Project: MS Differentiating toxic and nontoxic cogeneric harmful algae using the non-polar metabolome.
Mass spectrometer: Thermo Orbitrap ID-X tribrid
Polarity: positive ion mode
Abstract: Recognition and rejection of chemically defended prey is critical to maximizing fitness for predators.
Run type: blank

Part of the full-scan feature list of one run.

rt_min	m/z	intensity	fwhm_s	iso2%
3.28	680.567	5.8e4	4	-
3.29	868.672	4.3e5	4	16
3.29	413.447	1.4e5	4	-
3.29	768.577	1.2e5	4	29
3.29	390.371	1.2e5	3	-
3.29	735.770	7.9e4	3	-
3.29	769.572	7.7e4	5	-
3.29	412.426	6.1e4	4	-
3.29	519.368	5.6e4	3	-
3.29	738.531	5.1e4	4	-
3.29	427.378	4.9e4	6	-
3.29	480.418	4.9e4	6	-
3.30	625.465	4.8e5	4	10
3.30	469.509	3.5e5	4	-
3.30	522.473	2.3e5	4	-
3.30	691.397	2.3e5	4	11
3.30	712.515	1.6e5	4	-
3.30	723.494	1.6e5	3	-
3.30	1117.948	8.4e4	4	54
3.30	696.483	8.1e4	2	-
3.30	261.131	7.9e4	6	-
3.30	765.541	7.6e4	4	-
3.30	429.240	6.8e4	14	-
3.30	1327.857	6.4e4	4	-
3.30	684.483	5.5e4	3	-
3.31	522.465	2.4e5	6	-
3.31	648.541	2.0e5	3	-
3.31	173.448	8.1e4	5	-
3.31	690.588	7.8e4	3	-
3.31	550.504	7.0e4	4	-
3.31	739.525	6.6e4	4	-
3.31	830.556	5.7e4	4	-
3.31	780.648	5.5e4	3	-
3.32	465.514	3.0e5	7	7
3.32	686.182	2.8e5	4	59
3.32	536.480	1.8e5	7	-
3.32	767.557	1.8e5	4	-
3.32	780.569	1.5e5	4	-
3.32	724.507	1.3e5	4	-
3.32	592.551	6.5e4	4	-
